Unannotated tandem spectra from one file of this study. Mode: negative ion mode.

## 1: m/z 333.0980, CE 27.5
strong (>30%): 147.044
medium (5-30%): 91.054 105.033 119.049 121.028 137.023 139.039 148.052 191.034 192.042 333.098
weak (<5%): 103.054 122.036 161.024

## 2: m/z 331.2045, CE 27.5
strong (>30%): 59.012 78.958 122.852 152.995 280.237 295.229
medium (5-30%): 59.906 158.038 269.734

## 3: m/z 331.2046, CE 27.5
strong (>30%): 59.012 78.958 145.028 152.995 153.019 155.801 165.204

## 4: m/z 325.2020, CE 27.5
strong (>30%): 125.096 181.123 193.071 199.133 207.102 225.113 243.124 325.204
medium (5-30%): 59.013 71.049 99.008 101.023 163.112 233.009

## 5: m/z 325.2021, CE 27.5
strong (>30%): 109.065 197.118 211.134 325.202
medium (5-30%): 57.033 59.013 71.012 71.049 83.049 97.028 97.065 169.123 193.072 199.133

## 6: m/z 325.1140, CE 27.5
strong (>30%): 59.013 71.013 73.028 85.028 101.023 193.071 325.114
medium (5-30%): 57.033 70.031 83.013 89.023 99.008 113.023 161.045

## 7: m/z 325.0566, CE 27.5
strong (>30%): 123.008 124.016 125.024 137.024 145.029 151.039 161.023 163.039 181.050 193.071 207.029
medium (5-30%): 59.012 177.019 189.018

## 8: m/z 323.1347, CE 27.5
strong (>30%): 59.012 71.013 89.023 323.135
medium (5-30%): 85.028 101.023 113.023 119.034
weak (<5%): 72.992 73.028 143.034 149.044 161.045 179.055

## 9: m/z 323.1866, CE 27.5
strong (>30%): 95.049 223.134 225.092 265.145
medium (5-30%): 57.033 59.013 97.065 109.065 125.096 135.081 179.143 185.117 196.052 305.176

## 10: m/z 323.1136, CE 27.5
strong (>30%): 87.008 130.998
medium (5-30%): 122.036 191.107 254.043 323.113
weak (<5%): 59.013 93.033 136.052 147.044 217.124 233.118 261.113 263.093

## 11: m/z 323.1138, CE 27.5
strong (>30%): 87.008 130.998 191.107
medium (5-30%): 59.013 196.052 225.092 254.043 261.113 323.113
weak (<5%): 71.013 162.068 217.122 233.118 263.092

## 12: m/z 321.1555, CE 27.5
strong (>30%): 59.013 159.102 321.156
medium (5-30%): 71.013 87.007 89.023 101.023 113.023 113.096 119.034 141.091
weak (<5%): 85.028 155.107 160.105

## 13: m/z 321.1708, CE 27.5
strong (>30%): 95.049 125.096 151.076 321.171
medium (5-30%): 71.049 93.033 97.065 109.065 123.081 171.102 185.118 223.134 265.144 303.160

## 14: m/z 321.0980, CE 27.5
strong (>30%): 147.044
weak (<5%): 111.044 148.048 155.034 173.045 321.099

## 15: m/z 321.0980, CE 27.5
strong (>30%): 173.045
medium (5-30%): 87.008 93.033 147.044
weak (<5%): 67.018 71.013 111.044 137.023 155.034 174.048 321.098

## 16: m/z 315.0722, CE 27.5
strong (>30%): 108.021 109.028 152.011 153.018 315.072
weak (<5%): 71.013 85.028 151.039 163.039 165.019 195.029

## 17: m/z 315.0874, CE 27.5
strong (>30%): 315.087
medium (5-30%): 63.023 83.013 107.013 124.016 151.003 169.013 177.018 285.040 300.064
weak (<5%): 65.002 145.029 164.011 299.056

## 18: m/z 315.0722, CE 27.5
strong (>30%): 108.021 152.011 153.018 315.072
medium (5-30%): 109.029
weak (<5%): 71.013 85.028 95.013 113.023 123.008 151.039 165.018

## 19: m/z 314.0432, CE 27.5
strong (>30%): 243.030 271.025 299.020 314.043
medium (5-30%): 171.044 199.039 201.019 215.034 227.035 300.023
weak (<5%): 151.003 187.039 272.028 285.040

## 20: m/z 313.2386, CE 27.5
strong (>30%): 59.013 271.228
medium (5-30%): 253.217 313.239
weak (<5%): 255.030 272.231

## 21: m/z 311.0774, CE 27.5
strong (>30%): 134.036 193.050
medium (5-30%): 59.012 93.033 117.034 121.029 135.029 137.023 149.060 173.045
weak (<5%): 135.040 194.053

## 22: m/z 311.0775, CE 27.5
strong (>30%): 134.036 193.050
medium (5-30%): 59.013 93.033 117.033 121.028 135.029 137.023 149.060 173.045
weak (<5%): 75.007 89.039 135.040 194.053

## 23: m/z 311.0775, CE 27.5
strong (>30%): 119.049 163.039
medium (5-30%): 55.018 129.019 165.040
weak (<5%): 71.012 75.007 93.033 120.053 137.023 147.029 164.043 311.079

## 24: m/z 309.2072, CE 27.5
strong (>30%): 96.959 165.128
medium (5-30%): 59.013 79.956 97.065 111.080 183.138 197.118 209.118 291.196 309.207
weak (<5%): 122.975 171.102 209.154

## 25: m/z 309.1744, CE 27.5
strong (>30%): 96.959 309.174
medium (5-30%): 79.956
weak (<5%): 95.951 122.975 165.128 291.197

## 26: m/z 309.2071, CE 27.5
strong (>30%): 97.028 137.096 171.102 291.196 309.207
medium (5-30%): 69.033 85.028 119.086 185.117 211.133 221.118 239.128 273.186
weak (<5%): 83.049

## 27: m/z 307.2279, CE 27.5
strong (>30%): 307.228
weak (<5%): 50.907 59.012 71.012 144.065 151.079 153.884 161.045

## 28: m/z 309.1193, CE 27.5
strong (>30%): 59.013 71.013 147.065 309.119
medium (5-30%): 85.028 89.023 99.044 101.023 113.023 119.034 129.055
weak (<5%): 58.005 71.049 161.044

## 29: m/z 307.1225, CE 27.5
strong (>30%): 223.028 291.091
medium (5-30%): 74.989 159.084 292.092
weak (<5%): 91.021 93.000 149.009 161.063 209.012 224.028 307.125

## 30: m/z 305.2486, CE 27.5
strong (>30%): 305.249
weak (<5%): 59.012 70.198 70.201 98.205 104.393 142.388 157.538 168.719

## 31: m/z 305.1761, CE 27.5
strong (>30%): 135.081 305.176
medium (5-30%): 71.049 97.065 117.070 120.057 125.096 249.149 287.165
weak (<5%): 79.054 106.041 107.049 136.084 205.159

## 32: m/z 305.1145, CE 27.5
strong (>30%): 138.055
medium (5-30%): 261.125 305.114
weak (<5%): 82.029 94.029 96.044 122.036 139.058 233.093

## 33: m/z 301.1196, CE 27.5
strong (>30%): 136.076 257.129
medium (5-30%): 106.065 108.044 124.076 258.133 301.118
weak (<5%): 80.049 121.052 137.023 150.055

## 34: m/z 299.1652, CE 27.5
strong (>30%): 145.029 299.165
medium (5-30%): 117.033
weak (<5%): 119.049 121.028 146.032 163.039 284.033

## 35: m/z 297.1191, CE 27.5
strong (>30%): 59.013 71.013 78.958 89.023 101.023 119.034 297.118
medium (5-30%): 72.992 75.007 85.028 96.968 113.024 161.045 179.055

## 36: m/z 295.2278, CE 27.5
strong (>30%): 295.228
medium (5-30%): 59.013 195.139 277.217
weak (<5%): 57.033 71.012 85.028 89.023 101.023 113.096 133.049 183.138 205.013 278.221

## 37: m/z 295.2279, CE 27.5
strong (>30%): 277.217 295.228
medium (5-30%): 59.013 171.102 195.138
weak (<5%): 57.033 70.102 71.013 101.023 113.024 155.143 172.105 183.102 278.221

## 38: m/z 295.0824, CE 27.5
strong (>30%): 173.045
medium (5-30%): 93.033 111.044 121.029
weak (<5%): 59.013 67.018 71.013 137.024 155.034 174.048 295.080

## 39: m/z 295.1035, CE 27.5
strong (>30%): 59.013 71.013 89.023 295.103
medium (5-30%): 75.008 85.028 101.023 113.023 119.034 133.050 147.065 237.061
weak (<5%): 115.039 161.044

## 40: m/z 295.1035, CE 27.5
strong (>30%): 59.013 71.013 89.023 295.103
medium (5-30%): 75.007 85.028 101.023 113.023 119.034 147.066 237.062
weak (<5%): 72.992 83.013 115.039

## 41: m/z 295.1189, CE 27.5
strong (>30%): 189.128 251.129 295.118
medium (5-30%): 57.033 59.012 95.049 111.044 113.060 121.065 149.096 161.060 165.091 171.117 207.138

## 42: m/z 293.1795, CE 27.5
strong (>30%): 96.959 293.180
weak (<5%): 59.013 71.013 89.023 161.045

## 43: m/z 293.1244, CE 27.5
strong (>30%): 59.013 131.070 293.124
medium (5-30%): 71.013 85.065 89.023 101.023 113.023 119.034
weak (<5%): 85.028 113.060 132.074 161.045 173.081

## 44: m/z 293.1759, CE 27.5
strong (>30%): 220.146 221.154 236.105
medium (5-30%): 71.013 177.091 192.115 205.123 222.158 293.176
weak (<5%): 218.094 237.109

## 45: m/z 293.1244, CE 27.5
strong (>30%): 59.013 71.013 89.023 131.070 293.124
medium (5-30%): 85.028 85.065 101.023 113.023 113.060 119.034
weak (<5%): 58.005 115.075 132.074

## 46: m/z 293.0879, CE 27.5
strong (>30%): 59.013 71.013 89.023 161.045 293.088
medium (5-30%): 72.992 73.028 85.028 97.028 99.008 101.023 125.023 131.034 163.060

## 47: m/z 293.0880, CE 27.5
strong (>30%): 59.013 71.013 73.028 85.028 89.023 99.008 101.023 293.088
medium (5-30%): 97.028 113.023 115.039 125.023 143.034 161.045

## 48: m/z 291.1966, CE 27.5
strong (>30%): 291.197
medium (5-30%): 121.101 125.096 185.118
weak (<5%): 57.033 93.070 97.065 141.127 197.118 209.118 211.134 223.135 247.206 273.186

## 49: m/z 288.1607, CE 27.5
strong (>30%): 134.024 136.039 288.161
medium (5-30%): 135.032 176.035
weak (<5%): 108.044 109.028 119.086 137.024 137.043 148.040 149.047

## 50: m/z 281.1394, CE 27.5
strong (>30%): 59.013 187.112
medium (5-30%): 71.012 73.028 87.007 161.096 161.133 188.116 189.092 219.139 281.138
weak (<5%): 71.049 101.023 205.123

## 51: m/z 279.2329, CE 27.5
strong (>30%): 279.233
weak (<5%): 59.012 261.220

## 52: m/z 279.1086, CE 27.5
strong (>30%): 59.013 117.055 279.108
medium (5-30%): 71.013 71.049 85.028 89.023 99.044 101.023 113.023 119.034
weak (<5%): 58.005 73.028 147.066

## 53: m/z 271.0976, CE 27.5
strong (>30%): 109.028 135.044 271.098
medium (5-30%): 91.054 108.021 121.028 123.044 134.036 147.044 149.060 197.060 241.051 256.074
weak (<5%): 238.063

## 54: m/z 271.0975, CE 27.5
strong (>30%): 109.028 135.044 271.097
medium (5-30%): 91.054 108.021 121.028 123.044 134.036 147.044 149.060 241.050 256.074
weak (<5%): 65.038 214.063

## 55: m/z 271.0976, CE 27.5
strong (>30%): 109.028 135.044 271.098
medium (5-30%): 91.054 108.021 121.029 123.044 134.036 147.044 149.060 197.060 241.050 253.087 256.074

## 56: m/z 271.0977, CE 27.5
strong (>30%): 109.028 135.044 271.097
medium (5-30%): 91.054 108.021 121.028 123.044 134.036 147.044 149.060 197.060 241.050 253.087 256.074

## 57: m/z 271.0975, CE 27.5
strong (>30%): 109.028 135.044 271.098
medium (5-30%): 91.054 108.021 121.028 122.037 123.044 134.036 147.044 149.060 197.060 241.050 256.074

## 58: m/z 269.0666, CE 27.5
strong (>30%): 121.028
weak (<5%): 55.018 122.032 129.018 147.029

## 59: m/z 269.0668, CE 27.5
strong (>30%): 121.028
medium (5-30%): 129.018 147.029
weak (<5%): 55.018 122.032 269.066

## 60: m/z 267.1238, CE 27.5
strong (>30%): 59.013 223.133
weak (<5%): 57.033 71.049 161.133 224.138 267.124
